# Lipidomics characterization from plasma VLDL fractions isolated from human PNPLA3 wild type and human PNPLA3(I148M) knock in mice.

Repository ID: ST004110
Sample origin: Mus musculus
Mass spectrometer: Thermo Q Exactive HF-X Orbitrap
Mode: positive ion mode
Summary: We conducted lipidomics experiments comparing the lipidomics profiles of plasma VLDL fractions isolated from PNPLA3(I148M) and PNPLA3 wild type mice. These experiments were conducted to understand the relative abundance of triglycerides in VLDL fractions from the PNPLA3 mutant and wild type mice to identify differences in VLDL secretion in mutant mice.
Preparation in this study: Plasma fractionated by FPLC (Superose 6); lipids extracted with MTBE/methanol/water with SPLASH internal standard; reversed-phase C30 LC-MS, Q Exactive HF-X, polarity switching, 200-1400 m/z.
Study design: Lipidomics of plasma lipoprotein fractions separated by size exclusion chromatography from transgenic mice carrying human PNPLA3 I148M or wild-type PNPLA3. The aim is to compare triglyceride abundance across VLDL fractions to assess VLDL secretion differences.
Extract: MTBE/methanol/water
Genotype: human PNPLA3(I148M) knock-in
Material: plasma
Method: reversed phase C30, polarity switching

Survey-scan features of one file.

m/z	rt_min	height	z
277.2021	14.59	1.0e5	-
343.1542	14.60	1.9e5	-
251.1255	14.60	1.3e5	-
577.5135	14.60	1.1e5	-
768.5554	14.63	1.5e5	-
295.2129	14.63	1.3e5	-
302.3055	14.63	1.2e5	-
210.0987	14.63	1.2e5	-
222.1349	14.63	1.0e5	-
744.6731	14.63	1.0e5	-
565.4812	14.65	1.4e5	-
307.2493	14.65	1.2e5	-
305.0292	14.66	1.2e5	-
230.1753	14.66	1.1e5	-
288.9220	14.68	2.2e5	-
233.1537	14.68	1.1e5	-
328.2848	14.68	1.0e5	-
560.5253	14.69	2.3e5	-
356.9095	14.69	1.5e5	-
279.1578	14.69	1.2e5	-
642.6038	14.69	9.7e4	-
647.5593	14.70	3.0e5	1
625.5779	14.70	1.5e5	-
605.5991	14.70	1.3e5	-
240.1810	14.70	1.0e5	-
294.2279	14.72	1.1e5	-
476.3073	14.73	1.3e5	-
381.3406	14.73	1.1e5	-
414.2699	14.73	1.1e5	-
329.0294	14.75	1.0e5	-
393.3372	14.76	2.4e5	-
629.5040	14.76	1.2e5	-
679.6358	14.76	1.1e5	-
293.1970	14.76	1.0e5	-
309.1307	14.78	1.4e5	-
240.1707	14.78	1.3e5	-
487.3611	14.78	1.1e5	-
339.0518	14.78	1.1e5	-
309.1673	14.78	1.0e5	-
494.4768	14.78	1.0e5	-
343.0451	14.78	9.9e4	-
251.2232	14.80	1.3e5	-
331.2092	14.81	1.2e5	-
219.0860	14.81	1.1e5	-
365.1926	14.81	1.0e5	-
577.5134	14.82	1.0e5	-
730.6831	14.82	9.9e4	-
227.2119	14.84	1.2e5	-
266.2228	14.84	1.1e5	-
275.2776	14.84	1.0e5	-
305.0294	14.84	9.7e4	-
258.1562	14.87	1.5e5	-
744.5549	14.90	1.9e5	-
551.2411	14.90	1.1e5	-
262.1132	14.91	1.9e5	-
216.1458	14.91	1.2e5	-
430.3647	14.91	1.2e5	-
235.1916	14.91	1.1e5	-
309.1676	14.91	1.1e5	-
645.4988	14.91	1.1e5	-
744.6739	14.93	1.2e5	-
225.1607	14.94	1.0e5	-
229.1048	14.96	1.2e5	-
293.2088	14.97	1.2e5	-
321.2038	14.97	1.1e5	-
532.5306	14.99	1.3e5	-
665.6000	14.99	1.2e5	-
381.1496	14.99	1.2e5	-
337.1984	14.99	1.1e5	-
242.0349	15.00	1.8e5	-
421.3523	15.00	1.6e5	-
1008.8682	15.00	1.0e5	-
475.4628	15.00	1.0e5	-
785.2338	15.02	2.9e5	1
790.5899	15.02	1.5e5	-
679.6357	15.02	1.2e5	-
578.5711	15.03	1.1e5	-
474.4888	15.03	1.0e5	-
812.6171	15.05	2.5e5	1
277.2022	15.05	1.1e5	-
601.4726	15.06	1.5e5	-
341.2300	15.06	9.8e4	-
327.2020	15.07	9.9e4	-
331.2092	15.09	1.4e5	-
266.1386	15.12	9.9e4	-
218.1082	15.13	1.2e5	-
216.1596	15.13	1.0e5	-
266.1477	15.15	1.3e5	-
487.3611	15.15	1.3e5	-
219.0860	15.15	1.2e5	-
381.3407	15.16	1.1e5	-
238.1661	15.16	1.1e5	-
356.9094	15.18	1.3e5	-
241.0698	15.18	1.2e5	-
283.1875	15.19	1.6e5	-
503.4940	15.19	1.2e5	-
679.6354	15.19	1.2e5	-
207.1494	15.21	1.1e5	-
230.1752	15.22	1.3e5	-
307.2492	15.22	1.2e5	-
240.1810	15.22	1.2e5	-
215.1756	15.22	1.1e5	-
668.6182	15.22	1.0e5	-
281.2337	15.24	1.0e5	-
549.5366	15.25	3.5e5	-
405.1258	15.27	1.6e5	-
340.3325	15.27	9.8e4	-
393.3353	15.28	1.6e5	-
546.2861	15.30	1.2e5	-
245.1363	15.30	1.1e5	-
208.1334	15.31	1.1e5	-
254.1693	15.31	1.0e5	-
305.1574	15.31	1.0e5	-
270.1561	15.33	1.2e5	-
280.1762	15.34	1.7e5	-
216.1458	15.34	1.4e5	-
222.1349	15.34	1.3e5	-
228.1458	15.34	1.3e5	-
263.1868	15.34	1.3e5	-
595.5238	15.34	1.2e5	-
306.0315	15.34	1.1e5	-
392.2881	15.34	1.1e5	-
457.3504	15.34	1.0e5	-
1021.8326	15.34	1.0e5	-
551.2411	15.34	1.0e5	-
786.6862	15.35	1.1e5	-
204.1240	15.35	1.1e5	-
321.2399	15.35	1.0e5	-
305.0291	15.37	1.2e5	-
629.5042	15.37	1.1e5	-
432.2385	15.37	1.1e5	-
282.1177	15.37	1.0e5	-
261.2425	15.38	1.2e5	-
265.2024	15.40	1.4e5	-
235.1186	15.40	1.1e5	-
341.2300	15.40	1.0e5	-
475.4628	15.43	1.1e5	-
965.9144	15.44	1.1e5	-
605.5989	15.46	1.3e5	-
381.1497	15.46	1.0e5	-
224.9503	15.47	1.1e5	-
211.1441	15.47	1.0e5	-
201.1235	15.47	1.0e5	-
238.1660	15.49	1.1e5	-
217.1196	15.49	1.0e5	-
203.1505	15.50	1.3e5	-
512.3016	15.50	1.3e5	-
228.1457	15.52	1.2e5	-
272.9698	15.53	1.0e5	-
364.3056	15.55	1.3e5	-
271.1766	15.55	1.1e5	-
503.4940	15.55	1.1e5	-
270.1560	15.55	1.0e5	-
353.1935	15.55	9.9e4	-
261.0659	15.56	3.9e5	-
428.3888	15.56	1.4e5	-
521.4548	15.56	1.4e5	-
233.1537	15.56	1.3e5	-
596.5985	15.56	1.1e5	-
249.1555	15.56	1.1e5	-
265.1774	15.56	1.0e5	-
636.5568	15.57	2.8e5	-
282.1176	15.57	1.1e5	-
1012.9110	15.59	1.8e5	1
240.1900	15.59	1.4e5	-
321.2039	15.59	1.0e5	-
407.3351	15.59	9.9e4	-
1033.8894	15.60	1.9e5	1
366.1396	15.60	1.3e5	-
203.1505	15.60	1.2e5	-
381.3406	15.60	1.1e5	-
378.3215	15.60	1.1e5	-
210.0986	15.60	9.9e4	-
542.4271	15.62	1.5e5	-
437.1936	15.62	1.3e5	-
228.1169	15.62	1.2e5	-
578.5709	15.62	1.2e5	-
1072.9436	15.62	1.2e5	-
321.2644	15.62	1.1e5	-
534.5446	15.62	1.1e5	-
309.1675	15.62	1.0e5	-
1011.9079	15.63	2.5e5	-
221.1013	15.63	1.3e5	-
243.0195	15.63	1.1e5	-
306.0315	15.63	1.1e5	-
645.4984	15.66	1.2e5	-
311.2560	15.68	1.3e5	-
240.1707	15.68	1.1e5	-
365.1925	15.68	1.0e5	-
251.1255	15.69	1.2e5	-
224.9508	15.69	1.0e5	-
266.1387	15.69	1.0e5	-
294.2279	15.71	1.2e5	-
339.0518	15.71	9.9e4	-
220.9347	15.72	1.5e5	-
281.1599	15.74	9.6e4	-
372.2804	15.75	1.2e5	-
263.1868	15.75	1.1e5	-
432.2384	15.75	1.1e5	-
263.1495	15.75	1.1e5	-
242.1612	15.75	1.1e5	-
212.1759	15.75	1.1e5	-
228.1457	15.75	9.7e4	-
641.5987	15.77	3.9e5	1
621.6299	15.77	2.0e5	-
256.1908	15.77	1.1e5	-
282.1176	15.77	1.0e5	-
637.6253	15.78	1.2e5	-
225.1962	15.78	1.2e5	-
476.3071	15.78	1.1e5	-
337.1984	15.78	9.8e4	-
760.6307	15.80	1.9e5	-
643.6109	15.80	1.6e5	-
294.2279	15.80	1.1e5	-
633.6303	15.80	1.0e5	-
659.6308	15.81	2.1e5	-
275.1172	15.81	1.3e5	-
632.5830	15.84	1.6e5	-
811.6698	15.85	1.2e5	-
291.2538	15.85	1.2e5	-
337.1608	15.85	1.1e5	-
364.3057	15.85	1.1e5	-
264.1813	15.85	9.9e4	-
496.3852	15.87	1.3e5	-
740.5799	15.87	1.2e5	-
378.3214	15.87	9.7e4	-
788.6169	15.88	3.1e5	1
313.1984	15.88	2.1e5	-
414.2700	15.88	1.5e5	-
726.6107	15.88	1.4e5	-
338.2176	15.88	1.2e5	-
1072.9441	15.88	1.1e5	-
299.2583	15.90	3.0e5	-
570.5478	15.90	2.2e5	-
255.1451	15.90	1.4e5	-
626.5147	15.90	1.4e5	-
987.8949	15.90	1.3e5	-
407.3352	15.90	1.3e5	-
340.3325	15.90	1.2e5	-
286.2377	15.90	1.2e5	-
550.5396	15.91	1.7e5	-
759.6736	15.91	1.5e5	-
393.3345	15.91	1.4e5	-
267.1931	15.91	1.3e5	-
748.5231	15.91	1.2e5	-
346.3333	15.93	2.6e5	-
488.5044	15.93	1.4e5	-
356.9095	15.93	1.2e5	-
497.4248	15.94	1.5e5	-
235.1916	15.94	1.2e5	-
770.6910	15.94	1.1e5	-
437.1938	15.94	1.1e5	-
665.5995	15.96	1.5e5	-
309.1675	15.96	1.2e5	-
430.3645	15.96	1.1e5	-
302.2338	15.97	1.1e5	-
271.1766	15.97	1.1e5	-
341.1571	15.97	1.1e5	-
272.1858	15.97	1.0e5	-
209.1650	15.99	1.3e5	-
601.4724	15.99	1.1e5	-
277.2022	15.99	1.1e5	-
760.5796	15.99	1.1e5	-
293.2088	16.00	1.5e5	-
595.5239	16.00	1.2e5	-
337.1609	16.00	1.2e5	-
211.1442	16.00	1.0e5	-
689.6440	16.00	1.0e5	-
578.6607	16.02	1.7e5	-
256.1908	16.02	1.3e5	-
381.3407	16.03	1.2e5	-
238.1661	16.03	1.1e5	-
216.1596	16.03	1.1e5	-
240.1707	16.05	1.4e5	-
365.1926	16.05	1.2e5	-
335.2557	16.05	1.2e5	-
266.1477	16.05	1.1e5	-
306.0314	16.05	1.1e5	-
321.2643	16.05	1.0e5	-
265.1773	16.05	1.0e5	-
259.1518	16.05	9.8e4	-
240.1532	16.06	1.4e5	-
246.1205	16.06	1.1e5	-
266.1387	16.06	9.7e4	-
279.1576	16.07	1.4e5	-
249.1556	16.09	1.1e5	-
860.2528	16.13	3.1e5	1
668.6182	16.13	1.4e5	-
335.2193	16.13	1.2e5	-
419.3155	16.13	1.2e5	-
281.1598	16.13	1.1e5	-
295.1513	16.13	1.0e5	-
266.2228	16.13	1.0e5	-
587.5500	16.15	4.2e5	1
885.2682	16.15	2.1e5	-
887.2675	16.15	1.5e5	-
859.2524	16.16	3.4e5	-
564.5368	16.16	1.1e5	-
272.9699	16.16	1.0e5	-
535.5027	16.18	2.3e5	-
360.3239	16.18	1.2e5	-
264.1812	16.18	1.1e5	-
723.5156	16.19	1.0e5	-
241.0698	16.21	1.3e5	-
204.1241	16.21	1.1e5	-
216.1457	16.21	1.1e5	-
225.1605	16.22	1.0e5	-
341.2300	16.22	1.0e5	-
263.1868	16.24	1.2e5	-
497.4249	16.25	1.7e5	-
487.3613	16.25	1.4e5	-
414.2701	16.25	1.4e5	-
341.1573	16.25	1.1e5	-
663.5806	16.25	1.1e5	-
267.1570	16.28	1.5e5	-
333.2399	16.28	1.5e5	-
228.1170	16.28	1.3e5	-
494.4768	16.28	1.3e5	-
740.5791	16.28	1.2e5	-
221.1014	16.30	1.4e5	-
248.1869	16.30	1.2e5	-
366.1396	16.31	1.3e5	-
305.0293	16.31	1.2e5	-
373.1835	16.31	1.1e5	-
409.2554	16.31	9.8e4	-
224.1501	16.32	1.8e5	-
542.4269	16.32	1.7e5	-
407.3355	16.32	1.2e5	-
251.2232	16.32	1.2e5	-
302.3055	16.32	1.0e5	-
353.1935	16.32	1.0e5	-
770.6906	16.34	1.6e5	-
786.6862	16.34	1.2e5	-
305.1574	16.34	1.1e5	-
226.0122	16.36	1.7e5	-
679.6354	16.36	1.5e5	-
337.1381	16.36	1.2e5	-
228.1458	16.37	1.3e5	-
413.3240	16.39	1.5e5	-
546.2860	16.39	1.4e5	-
409.1986	16.39	1.3e5	-
255.1451	16.39	1.3e5	-
726.6114	16.39	1.3e5	-
496.3852	16.39	1.2e5	-
760.5797	16.39	1.1e5	-
210.0986	16.39	1.1e5	-
606.5100	16.40	3.5e5	1
369.3516	16.40	3.1e5	-
268.1762	16.40	2.4e5	-
611.4653	16.40	1.9e5	-
212.1759	16.40	1.3e5	-
601.4725	16.40	1.2e5	-
270.1560	16.41	1.1e5	-
341.1119	16.41	1.0e5	-
430.3645	16.44	1.1e5	-
506.4729	16.46	3.4e5	1
588.5570	16.46	2.9e5	-
297.1672	16.46	1.6e5	-
266.1477	16.46	1.3e5	-
207.1494	16.46	1.2e5	-
294.2279	16.46	1.1e5	-
203.1505	16.46	1.1e5	-
320.2562	16.46	1.1e5	-
287.1829	16.46	1.0e5	-
321.2039	16.46	9.6e4	-
243.1565	16.47	2.5e5	-
593.5123	16.47	1.2e5	-
267.1931	16.47	1.2e5	-
249.1558	16.47	1.0e5	-
259.1519	16.49	1.2e5	-
419.3155	16.49	1.2e5	-
279.1576	16.49	1.1e5	-
759.6739	16.49	1.0e5	-
726.4632	16.49	1.0e5	-
222.1714	16.49	9.9e4	-
364.3057	16.50	1.3e5	-
261.2425	16.50	1.2e5	-
209.1650	16.50	1.2e5	-
302.2338	16.50	1.2e5	-
337.1382	16.50	1.1e5	-
373.1835	16.50	1.0e5	-
689.6441	16.52	1.5e5	-
339.2142	16.52	1.4e5	-
409.2551	16.52	1.1e5	-
282.1175	16.52	1.0e5	-
786.6858	16.53	1.2e5	-
295.2129	16.53	1.2e5	-
305.0292	16.55	1.2e5	-
235.1916	16.55	1.1e5	-
246.2429	16.55	1.0e5	-
719.6505	16.56	1.7e5	-
413.3240	16.56	1.3e5	-
726.6120	16.56	1.2e5	-
328.2848	16.56	1.1e5	-
390.2984	16.56	1.0e5	-
648.5723	16.58	3.3e5	-
381.3406	16.58	1.4e5	-
321.2644	16.58	1.4e5	-
229.1913	16.58	1.1e5	-
736.6403	16.58	1.1e5	-
